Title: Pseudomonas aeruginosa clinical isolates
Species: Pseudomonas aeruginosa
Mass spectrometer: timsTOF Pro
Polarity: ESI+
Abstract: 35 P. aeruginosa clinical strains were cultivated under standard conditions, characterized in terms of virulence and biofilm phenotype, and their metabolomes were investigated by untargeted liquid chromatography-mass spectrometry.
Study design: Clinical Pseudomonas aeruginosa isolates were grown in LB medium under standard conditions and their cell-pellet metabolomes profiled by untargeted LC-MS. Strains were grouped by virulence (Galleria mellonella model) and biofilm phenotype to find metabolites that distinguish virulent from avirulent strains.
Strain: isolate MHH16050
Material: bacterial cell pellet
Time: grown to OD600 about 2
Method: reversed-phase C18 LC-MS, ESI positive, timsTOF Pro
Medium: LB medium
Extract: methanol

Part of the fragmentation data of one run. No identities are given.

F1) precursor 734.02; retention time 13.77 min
m/z 116.34; 18 / 117.34; 7 / 175.97; 7 / 183.02; 10 / 184.02; 9 / 210.93; 63 / 232.83; 16 / 260.83; 100 / 261.83; 10 / 288.87; 9 / 326.15; 19 / 374.41; 19 / 402.66; 21 / 500.92; 9.

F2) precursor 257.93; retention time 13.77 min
m/z 86.62; 2 / 103.43; 2 / 116.32; 2 / 130.23; 10 / 145.12; 3 / 146.12; 2 / 158.05; 3 / 159.05; 32 / 160.05; 5 / 171.99; 32 / 172.99; 3 / 183.94; 2 / 199.92; 2 / 257.93; 100.

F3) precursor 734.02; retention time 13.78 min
m/z 70.73; 28 / 116.34; 42 / 146.10; 12 / 183.02; 15 / 210.93; 58 / 211.93; 12 / 260.82; 100 / 261.83; 27 / 326.15; 15 / 374.42; 23 / 375.43; 20 / 399.65; 10 / 402.65; 16 / 403.68; 9.

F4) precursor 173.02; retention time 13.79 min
m/z 55.85; 6 / 59.74; 5 / 60.79; 6 / 68.62; 5 / 77.64; 8 / 88.52; 6 / 103.43; 4 / 114.32; 5 / 117.32; 7 / 130.23; 7 / 132.16; 7 / 143.14; 6 / 144.14; 14 / 173.02; 100.

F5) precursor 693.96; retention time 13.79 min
m/z 70.73; 100 / 71.72; 15 / 105.39; 50 / 116.34; 41 / 183.02; 42 / 210.93; 42 / 221.83; 13 / 249.80; 54 / 267.83; 17 / 326.15; 14 / 327.15; 18 / 335.14; 69 / 336.14; 17 / 363.31; 34.

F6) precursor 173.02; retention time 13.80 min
m/z 65.74; 5 / 67.74; 5 / 72.72; 5 / 80.54; 5 / 95.53; 5 / 104.41; 5 / 109.43; 6 / 117.32; 9 / 118.32; 11 / 132.16; 5 / 132.24; 6 / 144.14; 9 / 144.16; 11 / 173.02; 100.

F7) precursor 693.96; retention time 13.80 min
m/z 70.73; 95 / 105.39; 47 / 106.39; 15 / 116.34; 36 / 183.02; 44 / 210.93; 100 / 211.93; 12 / 249.80; 64 / 267.83; 21 / 326.15; 16 / 335.14; 32 / 336.15; 14 / 363.31; 60 / 461.36; 14.

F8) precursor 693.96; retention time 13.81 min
m/z 70.73; 27 / 105.39; 32 / 116.34; 46 / 183.02; 36 / 210.93; 100 / 228.91; 18 / 249.80; 59 / 267.83; 13 / 326.15; 26 / 327.16; 10 / 335.14; 42 / 336.16; 12 / 363.31; 34 / 461.36; 14.

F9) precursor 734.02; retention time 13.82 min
m/z 70.73; 48 / 116.34; 19 / 183.02; 45 / 210.93; 51 / 232.83; 18 / 260.83; 100 / 261.83; 19 / 288.87; 11 / 326.15; 14 / 374.41; 41 / 375.43; 12 / 402.65; 11 / 402.67; 6 / 500.93; 11.

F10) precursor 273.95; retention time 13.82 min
m/z 60.79; 10 / 81.64; 10 / 93.44; 14 / 95.53; 12 / 129.24; 11 / 130.20; 10 / 158.05; 20 / 159.05; 42 / 168.86; 12 / 171.99; 11 / 176.95; 12 / 185.95; 15 / 226.01; 10 / 273.94; 100.

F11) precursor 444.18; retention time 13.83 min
m/z 87.57; 4 / 120.28; 4 / 145.08; 5 / 318.96; 5 / 343.15; 5 / 355.22; 61 / 356.23; 10 / 385.52; 10 / 386.52; 5 / 399.64; 76 / 400.65; 29 / 411.77; 5 / 413.79; 5 / 444.18; 100.

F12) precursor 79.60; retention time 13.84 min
m/z 47.85; 10 / 49.81; 9 / 61.75; 26 / 62.75; 7 / 63.71; 12 / 64.71; 100 / 65.68; 4 / 79.60; 37.

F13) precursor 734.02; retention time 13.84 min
m/z 70.73; 55 / 74.69; 11 / 116.34; 20 / 183.02; 27 / 210.93; 38 / 232.83; 10 / 260.83; 100 / 261.83; 14 / 278.86; 10 / 326.15; 16 / 374.41; 54 / 402.66; 20 / 403.67; 19 / 500.93; 36.

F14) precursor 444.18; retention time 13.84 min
m/z 70.73; 3 / 325.07; 5 / 355.22; 68 / 356.23; 11 / 369.34; 5 / 370.36; 4 / 385.51; 9 / 387.53; 4 / 399.64; 100 / 400.65; 17 / 413.80; 5 / 427.95; 4 / 442.18; 4 / 444.18; 78.

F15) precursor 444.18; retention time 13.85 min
m/z 72.63; 4 / 281.87; 5 / 328.05; 5 / 341.13; 7 / 355.22; 43 / 356.23; 4 / 369.33; 9 / 371.37; 6 / 371.38; 4 / 372.38; 7 / 385.51; 14 / 399.64; 47 / 400.66; 9 / 444.18; 100.

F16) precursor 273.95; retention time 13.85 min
m/z 57.84; 13 / 59.75; 14 / 71.70; 15 / 71.74; 12 / 89.53; 15 / 101.43; 12 / 115.20; 12 / 144.12; 13 / 159.05; 61 / 160.05; 18 / 210.85; 12 / 216.72; 13 / 256.90; 13 / 273.95; 100.

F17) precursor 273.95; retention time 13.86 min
m/z 77.64; 7 / 81.63; 7 / 98.38; 9 / 120.28; 8 / 130.23; 11 / 144.12; 9 / 147.12; 7 / 158.05; 7 / 159.05; 22 / 170.12; 8 / 171.99; 25 / 196.95; 7 / 214.95; 9 / 273.95; 100.

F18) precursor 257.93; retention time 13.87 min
m/z 68.69; 2 / 92.53; 2 / 120.28; 1 / 130.23; 8 / 131.23; 2 / 144.15; 1 / 145.12; 3 / 158.05; 2 / 159.05; 35 / 160.05; 6 / 172.00; 27 / 172.99; 3 / 185.91; 1 / 257.93; 100.

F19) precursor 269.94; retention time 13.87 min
m/z 59.72; 13 / 68.69; 11 / 93.52; 8 / 99.49; 10 / 143.15; 10 / 144.15; 12 / 151.12; 8 / 156.08; 9 / 159.05; 27 / 166.01; 9 / 172.00; 55 / 172.99; 11 / 199.92; 17 / 269.94; 100.

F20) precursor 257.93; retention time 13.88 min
m/z 68.69; 1 / 92.53; 1 / 120.29; 4 / 130.23; 9 / 131.23; 2 / 143.15; 1 / 144.12; 2 / 158.05; 4 / 159.05; 25 / 160.05; 3 / 172.00; 23 / 172.99; 1 / 185.95; 2 / 257.93; 100.

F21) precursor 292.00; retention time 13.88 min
m/z 57.84; 36 / 85.59; 15 / 85.63; 11 / 91.53; 6 / 99.39; 8 / 103.43; 11 / 110.42; 12 / 120.32; 100 / 121.33; 12 / 121.43; 5 / 146.09; 11 / 166.03; 43 / 256.94; 8 / 292.00; 14.

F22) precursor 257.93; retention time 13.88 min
m/z 120.29; 3 / 130.23; 7 / 144.12; 2 / 158.05; 3 / 159.05; 25 / 160.05; 4 / 172.00; 17 / 172.99; 2 / 185.95; 1 / 257.93; 100.

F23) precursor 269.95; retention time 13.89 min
m/z 69.71; 7 / 125.15; 6 / 127.25; 6 / 134.11; 7 / 144.12; 6 / 145.12; 8 / 159.05; 16 / 168.88; 10 / 172.00; 57 / 177.06; 5 / 181.96; 5 / 182.94; 8 / 199.92; 9 / 269.94; 100.

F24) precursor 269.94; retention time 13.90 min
m/z 123.30; 4 / 130.23; 6 / 135.14; 4 / 143.15; 5 / 144.12; 4 / 145.12; 4 / 150.17; 3 / 158.44; 3 / 159.05; 23 / 160.05; 3 / 172.00; 24 / 173.00; 3 / 183.95; 6 / 269.94; 100.

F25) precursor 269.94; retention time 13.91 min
m/z 85.49; 6 / 102.33; 4 / 117.32; 4 / 120.29; 5 / 130.23; 7 / 131.23; 4 / 144.02; 4 / 144.12; 6 / 146.12; 7 / 159.05; 24 / 171.99; 60 / 172.99; 5 / 186.96; 4 / 269.94; 100.

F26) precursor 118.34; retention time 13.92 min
m/z 55.84; 16 / 56.83; 11 / 57.83; 17 / 58.83; 15 / 59.83; 18 / 72.73; 100 / 73.71; 15 / 73.72; 8 / 118.34; 15.

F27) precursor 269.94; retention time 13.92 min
m/z 95.53; 2 / 105.39; 5 / 121.28; 2 / 130.23; 5 / 144.12; 4 / 144.16; 2 / 145.12; 2 / 149.18; 2 / 159.05; 13 / 171.99; 41 / 172.99; 9 / 183.94; 3 / 199.92; 3 / 269.94; 100.

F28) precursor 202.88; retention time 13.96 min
m/z 57.74; 6 / 75.64; 5 / 77.64; 13 / 82.59; 7 / 95.49; 4 / 103.43; 6 / 130.23; 5 / 140.15; 5 / 145.12; 5 / 158.05; 6 / 162.94; 5 / 184.93; 100 / 185.93; 11 / 202.88; 32.

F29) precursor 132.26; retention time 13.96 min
m/z 55.85; 12 / 56.83; 24 / 63.71; 8 / 69.74; 39 / 86.62; 100 / 86.63; 13 / 87.61; 11 / 88.52; 8 / 89.29; 5 / 91.46; 8 / 132.12; 11.

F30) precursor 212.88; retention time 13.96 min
m/z 61.75; 11 / 65.74; 13 / 70.72; 12 / 91.38; 11 / 91.54; 12 / 94.51; 10 / 121.19; 9 / 128.23; 10 / 143.15; 10 / 169.01; 76 / 170.01; 42 / 173.02; 10 / 197.90; 33 / 212.88; 100.

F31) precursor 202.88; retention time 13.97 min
m/z 62.79; 6 / 77.64; 7 / 80.63; 7 / 91.53; 6 / 92.52; 11 / 103.43; 6 / 105.40; 7 / 118.22; 6 / 130.23; 10 / 160.04; 7 / 184.93; 100 / 185.92; 7 / 185.93; 15 / 202.89; 79.

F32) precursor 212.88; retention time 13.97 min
m/z 61.75; 8 / 71.72; 7 / 115.33; 9 / 126.18; 8 / 129.23; 8 / 144.14; 9 / 144.16; 17 / 155.07; 10 / 169.01; 36 / 170.01; 27 / 171.01; 12 / 197.90; 24 / 198.90; 14 / 212.88; 100.

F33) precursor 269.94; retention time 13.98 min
m/z 93.52; 5 / 105.39; 3 / 127.24; 4 / 130.23; 6 / 159.05; 34 / 160.05; 4 / 171.99; 53 / 172.99; 14 / 181.97; 3 / 182.94; 4 / 183.94; 4 / 184.94; 4 / 185.95; 6 / 269.94; 100.

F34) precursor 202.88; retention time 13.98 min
m/z 69.74; 7 / 77.64; 8 / 85.49; 12 / 117.32; 8 / 128.23; 9 / 129.22; 7 / 130.20; 7 / 140.15; 19 / 155.07; 8 / 156.07; 10 / 157.07; 6 / 184.93; 100 / 185.93; 17 / 202.89; 34.

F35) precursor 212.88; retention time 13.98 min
m/z 85.49; 12 / 91.54; 15 / 118.32; 13 / 144.14; 12 / 144.16; 12 / 167.01; 14 / 168.01; 10 / 169.01; 77 / 170.01; 56 / 185.01; 14 / 197.90; 50 / 198.90; 32 / 212.88; 100 / 212.91; 13.

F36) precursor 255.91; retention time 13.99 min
m/z 85.59; 7 / 106.33; 7 / 130.23; 8 / 140.15; 11 / 144.12; 10 / 156.08; 10 / 159.05; 32 / 168.02; 10 / 172.00; 10 / 182.93; 13 / 183.94; 77 / 184.95; 8 / 195.90; 7 / 255.91; 100.

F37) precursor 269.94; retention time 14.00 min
m/z 120.29; 3 / 130.23; 7 / 144.12; 2 / 145.12; 2 / 146.12; 3 / 158.05; 4 / 159.05; 29 / 160.05; 3 / 172.00; 48 / 172.99; 4 / 184.94; 3 / 185.95; 5 / 227.89; 3 / 269.95; 100.

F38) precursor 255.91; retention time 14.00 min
m/z 105.40; 7 / 156.08; 11 / 159.05; 15 / 167.02; 16 / 168.02; 7 / 169.02; 7 / 171.99; 9 / 182.94; 26 / 183.83; 8 / 183.94; 99 / 184.94; 27 / 216.70; 6 / 255.91; 100 / 256.01; 8.

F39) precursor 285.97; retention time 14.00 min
m/z 55.84; 10 / 81.51; 11 / 101.40; 11 / 116.33; 11 / 128.25; 11 / 131.23; 12 / 142.15; 13 / 159.05; 12 / 171.99; 10 / 174.97; 21 / 185.91; 16 / 197.91; 11 / 236.68; 11 / 285.97; 100.

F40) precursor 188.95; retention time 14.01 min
m/z 77.64; 16 / 89.53; 16 / 91.53; 25 / 103.43; 11 / 106.42; 14 / 115.34; 13 / 118.32; 13 / 142.15; 11 / 143.15; 13 / 144.15; 19 / 169.01; 16 / 170.01; 9 / 171.02; 100 / 188.95; 100.

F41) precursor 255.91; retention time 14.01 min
m/z 130.23; 7 / 145.12; 7 / 156.08; 8 / 159.05; 23 / 166.01; 9 / 167.02; 11 / 168.02; 15 / 169.01; 8 / 169.99; 9 / 171.99; 9 / 182.94; 18 / 183.94; 67 / 184.94; 18 / 255.91; 100.

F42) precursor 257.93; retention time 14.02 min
m/z 120.29; 4 / 121.28; 2 / 130.23; 11 / 131.23; 3 / 145.12; 4 / 158.05; 4 / 159.05; 63 / 160.05; 9 / 171.99; 29 / 172.99; 8 / 183.95; 3 / 184.94; 2 / 185.95; 2 / 257.93; 100.

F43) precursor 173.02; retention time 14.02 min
m/z 76.64; 8 / 79.64; 6 / 88.52; 6 / 104.42; 9 / 105.41; 8 / 118.32; 9 / 119.24; 8 / 129.22; 7 / 129.23; 6 / 131.25; 6 / 144.14; 15 / 155.07; 7 / 156.09; 6 / 173.02; 100.

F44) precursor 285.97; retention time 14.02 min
m/z 55.85; 27 / 92.53; 15 / 93.52; 17 / 130.23; 16 / 158.05; 36 / 159.05; 64 / 172.00; 23 / 174.97; 17 / 185.91; 16 / 209.88; 19 / 224.83; 16 / 227.64; 15 / 268.02; 16 / 285.97; 100.

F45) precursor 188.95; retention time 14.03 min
m/z 79.63; 4 / 89.53; 3 / 91.53; 11 / 106.42; 5 / 116.32; 8 / 117.32; 9 / 118.32; 6 / 130.18; 3 / 132.12; 4 / 143.15; 5 / 169.01; 6 / 171.01; 33 / 172.01; 5 / 188.95; 100.

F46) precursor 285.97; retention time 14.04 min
m/z 91.45; 7 / 103.43; 7 / 130.23; 27 / 146.12; 12 / 158.05; 15 / 159.05; 47 / 162.02; 7 / 172.00; 11 / 173.97; 10 / 185.91; 7 / 185.95; 15 / 186.95; 7 / 189.93; 8 / 285.97; 100.

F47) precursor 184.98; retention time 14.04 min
m/z 53.84; 60 / 55.84; 46 / 61.75; 43 / 68.73; 100 / 75.64; 38 / 84.62; 57 / 92.52; 61 / 116.32; 60 / 128.23; 43 / 129.22; 68 / 139.07; 44 / 140.15; 41 / 146.12; 38 / 184.93; 46.

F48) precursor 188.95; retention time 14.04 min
m/z 57.74; 4 / 79.64; 4 / 87.62; 5 / 91.53; 12 / 115.33; 5 / 118.32; 4 / 130.23; 6 / 143.15; 10 / 144.16; 6 / 155.07; 4 / 169.01; 9 / 171.02; 39 / 172.01; 6 / 188.95; 100.

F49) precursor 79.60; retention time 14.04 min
m/z 46.86; 4 / 47.85; 20 / 49.81; 7 / 61.75; 12 / 62.75; 6 / 63.72; 7 / 63.73; 8 / 64.71; 100 / 79.61; 50.

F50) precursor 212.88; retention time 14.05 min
m/z 83.63; 10 / 86.59; 6 / 86.62; 6 / 108.30; 12 / 133.25; 7 / 144.15; 6 / 154.08; 8 / 155.07; 6 / 160.88; 9 / 169.01; 56 / 170.01; 100 / 197.90; 15 / 198.42; 8 / 212.88; 68.

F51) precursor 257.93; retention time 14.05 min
m/z 120.29; 2 / 130.23; 8 / 143.15; 1 / 144.12; 1 / 145.12; 1 / 158.05; 3 / 159.05; 19 / 160.05; 2 / 171.99; 13 / 172.99; 1 / 185.95; 1 / 257.93; 100.

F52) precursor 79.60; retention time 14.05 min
m/z 47.85; 9 / 49.81; 7 / 61.75; 9 / 63.71; 15 / 64.71; 100 / 77.64; 5 / 79.60; 50.

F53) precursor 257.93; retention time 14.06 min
m/z 92.53; 1 / 120.29; 4 / 130.23; 8 / 144.12; 3 / 145.12; 1 / 158.05; 3 / 159.05; 24 / 160.05; 2 / 171.99; 12 / 185.95; 1 / 257.93; 100.

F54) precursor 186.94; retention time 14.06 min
m/z 56.72; 4 / 58.80; 4 / 65.74; 3 / 77.64; 5 / 89.53; 11 / 91.52; 5 / 92.52; 12 / 116.32; 6 / 119.19; 4 / 129.22; 5 / 144.12; 4 / 144.15; 3 / 169.01; 9 / 186.94; 100.

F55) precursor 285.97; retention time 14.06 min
m/z 116.32; 38 / 130.23; 67 / 144.15; 13 / 146.12; 14 / 158.05; 21 / 159.05; 73 / 162.02; 16 / 171.99; 15 / 174.97; 13 / 185.95; 30 / 186.95; 15 / 197.91; 12 / 267.93; 16 / 285.97; 100.

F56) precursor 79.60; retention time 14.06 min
m/z 49.81; 11 / 57.74; 6 / 58.33; 3 / 59.74; 9 / 61.22; 10 / 61.75; 16 / 62.75; 3 / 63.71; 12 / 64.44; 3 / 64.71; 100 / 65.68; 7 / 65.70; 4 / 65.93; 4.

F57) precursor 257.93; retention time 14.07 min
m/z 120.29; 2 / 130.23; 7 / 144.12; 1 / 145.12; 1 / 158.05; 4 / 159.05; 16 / 160.05; 2 / 171.99; 12 / 172.99; 1 / 185.95; 1 / 257.93; 100.

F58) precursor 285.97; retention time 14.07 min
m/z 68.69; 7 / 105.39; 11 / 130.23; 33 / 144.12; 15 / 145.12; 8 / 146.12; 7 / 158.05; 10 / 159.05; 31 / 160.05; 7 / 162.02; 12 / 172.00; 26 / 173.00; 7 / 185.95; 25 / 285.97; 100.

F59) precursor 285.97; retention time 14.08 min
m/z 55.84; 7 / 69.74; 4 / 130.23; 9 / 144.12; 6 / 158.05; 14 / 159.05; 23 / 162.02; 9 / 171.99; 19 / 174.97; 4 / 183.94; 5 / 184.95; 4 / 185.95; 10 / 199.92; 4 / 285.97; 100.

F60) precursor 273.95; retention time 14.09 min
m/z 81.51; 9 / 116.32; 9 / 120.29; 10 / 130.23; 7 / 144.12; 8 / 146.12; 13 / 158.05; 36 / 159.05; 43 / 162.02; 9 / 167.01; 7 / 171.99; 11 / 183.94; 8 / 185.95; 10 / 273.95; 100.

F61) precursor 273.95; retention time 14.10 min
m/z 101.47; 5 / 115.34; 4 / 116.32; 8 / 130.23; 11 / 144.12; 11 / 146.12; 7 / 149.03; 6 / 158.05; 16 / 159.05; 18 / 162.02; 8 / 171.99; 11 / 173.00; 5 / 185.95; 10 / 273.95; 100.

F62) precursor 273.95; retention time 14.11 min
m/z 116.32; 5 / 130.23; 5 / 131.21; 4 / 144.12; 4 / 158.05; 16 / 159.05; 36 / 160.05; 5 / 162.02; 9 / 171.99; 12 / 172.99; 7 / 185.95; 10 / 198.75; 3 / 213.90; 4 / 273.95; 100.

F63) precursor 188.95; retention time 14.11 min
m/z 90.53; 13 / 91.53; 10 / 116.32; 22 / 117.32; 10 / 118.32; 31 / 120.29; 8 / 134.10; 8 / 134.24; 13 / 143.16; 11 / 168.01; 8 / 169.01; 8 / 170.01; 8 / 171.01; 63 / 188.95; 100.

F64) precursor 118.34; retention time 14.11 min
m/z 55.84; 58 / 57.83; 36 / 58.83; 15 / 60.75; 5 / 72.73; 100 / 91.53; 9.

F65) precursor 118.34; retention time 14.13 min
m/z 55.84; 11 / 56.84; 12 / 63.65; 6 / 72.72; 100 / 73.72; 8 / 76.65; 11 / 77.53; 12 / 83.60; 11 / 85.54; 17 / 118.32; 5.

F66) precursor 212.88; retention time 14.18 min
m/z 57.74; 10 / 94.51; 8 / 126.28; 6 / 129.22; 8 / 143.16; 12 / 144.16; 7 / 169.01; 42 / 170.02; 11 / 171.01; 8 / 184.93; 7 / 197.90; 36 / 197.91; 8 / 198.89; 6 / 212.88; 100.

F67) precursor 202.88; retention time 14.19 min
m/z 92.52; 5 / 95.53; 4 / 105.43; 4 / 121.11; 4 / 130.23; 9 / 132.20; 5 / 140.05; 5 / 143.15; 5 / 156.07; 4 / 157.07; 4 / 158.07; 5 / 184.93; 100 / 185.94; 11 / 202.88; 26.

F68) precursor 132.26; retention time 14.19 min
m/z 47.84; 7 / 55.84; 11 / 56.83; 17 / 69.74; 8 / 69.75; 7 / 70.73; 6 / 86.62; 100 / 87.61; 4 / 91.48; 5.

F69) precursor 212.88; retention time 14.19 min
m/z 85.58; 11 / 93.52; 11 / 115.33; 7 / 130.10; 9 / 144.15; 17 / 155.07; 8 / 165.06; 11 / 166.11; 9 / 167.00; 16 / 169.01; 75 / 170.01; 46 / 173.02; 9 / 197.90; 30 / 212.88; 100.

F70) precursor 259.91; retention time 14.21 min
m/z 86.62; 11 / 93.53; 11 / 119.32; 9 / 130.24; 12 / 131.22; 10 / 133.20; 10 / 144.15; 12 / 146.12; 24 / 147.12; 19 / 148.09; 10 / 174.97; 15 / 187.92; 13 / 218.88; 9 / 259.91; 100.

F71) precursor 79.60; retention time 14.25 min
m/z 49.81; 5 / 60.73; 6 / 61.72; 3 / 61.75; 12 / 62.75; 4 / 63.72; 6 / 64.71; 100 / 66.18; 10 / 70.15; 4 / 77.09; 3 / 77.60; 4 / 77.64; 4 / 79.60; 36.

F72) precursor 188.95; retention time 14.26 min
m/z 91.53; 13 / 104.42; 4 / 105.41; 3 / 109.43; 4 / 116.32; 6 / 117.32; 8 / 118.32; 7 / 143.15; 9 / 145.16; 3 / 160.06; 7 / 169.01; 7 / 171.02; 52 / 172.01; 7 / 188.95; 100.

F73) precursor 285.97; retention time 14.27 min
m/z 77.64; 11 / 103.43; 10 / 146.12; 14 / 155.08; 9 / 156.08; 9 / 158.05; 16 / 159.05; 13 / 167.01; 11 / 182.94; 26 / 183.94; 28 / 184.94; 9 / 185.91; 10 / 197.91; 20 / 285.97; 100.

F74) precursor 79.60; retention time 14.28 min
m/z 49.81; 7 / 61.71; 7 / 61.75; 33 / 63.71; 23 / 64.71; 100 / 79.57; 7 / 79.60; 64 / 79.69; 3.

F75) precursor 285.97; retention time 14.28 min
m/z 57.84; 7 / 89.53; 9 / 130.23; 8 / 154.08; 7 / 158.06; 9 / 159.05; 27 / 162.02; 9 / 169.99; 9 / 171.99; 6 / 182.94; 33 / 183.94; 17 / 197.91; 18 / 198.91; 12 / 285.97; 100.

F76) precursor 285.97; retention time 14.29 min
m/z 105.40; 9 / 130.24; 18 / 144.12; 10 / 147.12; 10 / 154.08; 29 / 159.05; 12 / 162.02; 13 / 173.96; 9 / 182.94; 42 / 183.94; 18 / 185.91; 14 / 197.91; 15 / 209.88; 10 / 285.97; 100.

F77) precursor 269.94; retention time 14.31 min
m/z 103.43; 8 / 109.43; 6 / 116.32; 6 / 137.09; 7 / 152.96; 7 / 159.06; 21 / 172.00; 12 / 172.99; 14 / 176.94; 6 / 182.94; 19 / 184.96; 9 / 185.95; 6 / 230.74; 8 / 269.94; 100.

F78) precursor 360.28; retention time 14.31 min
m/z 81.52; 13 / 113.39; 14 / 140.15; 37 / 145.17; 19 / 166.00; 20 / 167.00; 100 / 169.01; 13 / 184.94; 14 / 194.88; 26 / 208.90; 11 / 212.84; 30 / 281.96; 15 / 314.01; 63 / 360.29; 36.

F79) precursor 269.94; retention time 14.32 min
m/z 68.69; 4 / 105.39; 4 / 120.29; 8 / 130.23; 7 / 158.05; 4 / 159.05; 27 / 167.01; 4 / 168.02; 7 / 172.00; 20 / 182.94; 6 / 183.94; 4 / 184.94; 10 / 197.91; 15 / 269.95; 100.

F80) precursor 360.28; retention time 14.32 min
m/z 81.51; 10 / 100.51; 11 / 101.45; 11 / 107.43; 10 / 140.15; 40 / 155.10; 11 / 167.00; 100 / 168.00; 11 / 191.90; 11 / 194.88; 36 / 212.84; 28 / 295.94; 12 / 314.01; 48 / 360.28; 15.

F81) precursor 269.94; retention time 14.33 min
m/z 91.53; 2 / 92.53; 3 / 130.23; 11 / 144.12; 3 / 145.12; 8 / 154.08; 5 / 159.05; 34 / 169.99; 2 / 170.03; 2 / 171.99; 12 / 182.94; 8 / 183.94; 13 / 197.91; 5 / 269.94; 100.

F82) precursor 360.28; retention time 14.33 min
m/z 128.25; 8 / 140.15; 31 / 147.14; 8 / 166.00; 10 / 167.00; 100 / 168.00; 9 / 174.87; 9 / 194.88; 27 / 195.88; 9 / 212.84; 16 / 298.98; 8 / 314.01; 38 / 315.02; 17 / 360.28; 16.

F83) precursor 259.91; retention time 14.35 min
m/z 57.74; 15 / 59.77; 11 / 107.43; 12 / 117.19; 13 / 119.32; 12 / 129.23; 12 / 133.14; 13 / 136.20; 14 / 146.12; 36 / 147.12; 22 / 159.05; 12 / 174.97; 41 / 187.92; 20 / 259.91; 100.

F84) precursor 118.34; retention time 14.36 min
m/z 55.84; 26 / 56.84; 5 / 57.83; 12 / 58.83; 12 / 72.73; 100 / 80.06; 11 / 91.53; 4.

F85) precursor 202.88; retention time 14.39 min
m/z 53.85; 7 / 77.64; 17 / 78.63; 9 / 82.59; 12 / 83.47; 7 / 102.42; 8 / 103.43; 8 / 129.22; 7 / 132.20; 7 / 159.05; 6 / 168.98; 8 / 184.93; 100 / 185.93; 14 / 202.89; 33.

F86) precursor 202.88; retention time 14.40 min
m/z 51.85; 5 / 54.83; 6 / 82.59; 7 / 104.42; 6 / 128.23; 5 / 130.21; 7 / 130.23; 7 / 140.15; 5 / 147.11; 5 / 157.08; 5 / 162.94; 5 / 184.93; 100 / 185.93; 12 / 202.88; 93.

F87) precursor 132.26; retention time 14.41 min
m/z 57.83; 7 / 59.81; 7 / 63.71; 9 / 69.71; 8 / 69.74; 14 / 70.01; 8 / 70.73; 7 / 73.66; 6 / 86.62; 100 / 87.61; 7 / 89.48; 4 / 91.38; 5 / 91.47; 12.

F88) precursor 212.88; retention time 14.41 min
m/z 72.60; 9 / 100.35; 7 / 102.43; 15 / 104.40; 11 / 105.43; 9 / 109.39; 9 / 143.15; 9 / 155.07; 30 / 169.01; 15 / 170.01; 50 / 171.01; 23 / 184.94; 9 / 197.90; 66 / 212.88; 100.

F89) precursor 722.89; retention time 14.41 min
m/z 55.84; 33 / 56.84; 10 / 67.74; 14 / 69.74; 27 / 83.63; 10 / 102.44; 11 / 122.33; 11 / 209.89; 11 / 448.27; 10 / 516.91; 10 / 578.56; 100 / 579.58; 49 / 580.62; 25 / 647.19; 10.

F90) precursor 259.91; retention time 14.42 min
m/z 97.49; 7 / 118.32; 12 / 146.12; 46 / 147.12; 35 / 172.00; 13 / 174.97; 13 / 175.96; 7 / 187.92; 19 / 191.91; 10 / 199.73; 9 / 202.76; 16 / 232.84; 11 / 259.91; 100 / 259.93; 14.

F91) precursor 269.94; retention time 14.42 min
m/z 56.84; 6 / 116.32; 4 / 144.12; 4 / 156.08; 3 / 159.05; 12 / 168.02; 9 / 169.99; 4 / 171.99; 7 / 182.94; 8 / 183.94; 50 / 184.94; 7 / 197.91; 5 / 228.70; 4 / 269.94; 100.
